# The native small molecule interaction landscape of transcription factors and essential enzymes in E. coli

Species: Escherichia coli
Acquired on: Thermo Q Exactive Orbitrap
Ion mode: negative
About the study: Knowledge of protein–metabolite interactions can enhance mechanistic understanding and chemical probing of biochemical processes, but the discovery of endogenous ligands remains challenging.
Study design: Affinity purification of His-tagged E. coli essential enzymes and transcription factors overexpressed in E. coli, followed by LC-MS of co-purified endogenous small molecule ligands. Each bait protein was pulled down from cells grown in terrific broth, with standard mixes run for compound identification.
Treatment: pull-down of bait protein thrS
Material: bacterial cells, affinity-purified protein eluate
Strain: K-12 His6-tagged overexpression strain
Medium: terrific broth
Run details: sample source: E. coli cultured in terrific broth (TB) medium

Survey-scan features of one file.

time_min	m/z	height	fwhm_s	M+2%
8.92	431.228	8.9e4	23	-
8.94	641.572	1.0e5	17	-
8.94	383.171	1.0e5	10	-
8.94	477.289	9.6e4	8	-
8.96	171.084	1.2e5	49	-
8.96	229.144	1.1e5	53	-
8.96	611.310	9.2e4	6	-
8.96	283.137	8.9e4	12	-
8.98	399.202	8.6e4	9	-
9.00	551.342	1.0e5	6	-
9.00	279.163	9.9e4	10	-
9.04	415.197	1.1e5	8	-
9.04	271.155	9.6e4	8	-
9.05	509.242	1.1e5	17	-
9.07	613.289	1.2e5	9	-
9.11	227.055	1.1e5	14	-
9.11	315.181	1.1e5	15	-
9.11	283.082	1.1e5	28	-
9.11	195.102	1.0e5	25	-
9.13	385.186	1.1e5	10	-
9.13	199.133	1.1e5	104	-
9.17	172.060	1.2e5	35	-
9.17	227.165	1.2e5	21	-
9.17	673.347	1.2e5	12	-
9.17	586.279	1.1e5	17	-
9.17	302.985	1.1e5	40	-
9.17	247.118	9.5e4	22	-
9.17	143.047	8.8e4	12	-
9.19	229.144	1.3e5	8	-
9.19	198.113	1.3e5	42	-
9.19	579.339	1.3e5	16	-
9.19	369.241	1.3e5	61	-
9.19	425.231	1.2e5	21	-
9.19	154.050	1.2e5	28	-
9.19	325.129	1.2e5	10	-
9.19	297.047	1.2e5	13	-
9.19	283.191	1.1e5	93	-
9.19	479.286	1.1e5	36	-
9.19	163.075	1.1e5	27	-
9.19	355.140	1.0e5	10	-
9.19	274.137	1.0e5	15	-
9.19	361.150	1.0e5	8	-
9.19	297.170	9.6e4	8	-
9.19	212.092	9.3e4	17	-
9.21	529.268	1.3e5	39	-
9.21	214.024	1.3e5	28	-
9.21	746.462	1.2e5	34	-
9.21	183.010	1.2e5	16	-
9.21	244.118	1.1e5	32	-
9.23	271.155	8.6e4	13	-
9.27	139.006	8.1e4	7	-
9.29	451.037	1.3e5	28	-
9.29	341.124	1.1e5	39	-
9.29	158.081	1.1e5	30	-
9.29	246.106	1.1e5	27	-
9.29	243.018	9.1e4	13	-
9.29	138.969	8.7e4	13	-
9.31	369.155	1.1e5	9	-
9.31	203.055	1.0e5	25	-
9.31	315.181	9.0e4	7	-
9.36	361.150	1.0e5	9	-
9.40	122.023	1.3e5	29	-
9.42	415.197	8.5e4	13	-
9.44	355.140	9.8e4	10	-
9.44	201.039	9.4e4	6	-
9.44	343.158	8.7e4	9	-
9.46	243.051	1.2e5	36	-
9.46	417.212	1.0e5	25	-
9.46	283.137	7.8e4	9	-
9.48	271.013	1.2e5	15	-
9.48	257.066	9.1e4	23	-
9.50	675.326	1.3e5	7	-
9.50	620.382	1.2e5	9	-
9.50	170.045	1.1e5	17	-
9.50	419.301	1.1e5	13	-
9.50	118.013	1.1e5	12	-
9.50	445.240	1.1e5	13	-
9.50	529.266	1.0e5	10	-
9.50	479.286	9.5e4	12	-
9.50	271.155	9.2e4	7	-
9.50	415.233	8.4e4	16	-
9.52	124.998	1.0e5	19	-
9.52	241.217	1.0e5	16	-
9.52	174.076	1.0e5	14	-
9.54	158.081	1.0e5	21	-
9.56	243.018	9.3e4	5	-
9.58	172.097	1.0e5	12	-
9.58	385.186	1.0e5	16	-
9.59	477.342	1.1e5	21	-
9.59	227.165	9.9e4	7	-
9.61	587.255	1.3e5	19	-
9.61	465.340	1.2e5	16	-
9.61	339.144	9.6e4	13	-
9.61	523.239	9.0e4	9	-
9.63	139.006	1.0e5	13	-
9.65	611.309	1.2e5	23	-
9.67	169.016	9.1e4	28	-
9.69	287.077	9.6e4	9	-
9.71	343.158	1.1e5	21	-
9.73	821.456	1.1e5	16	-
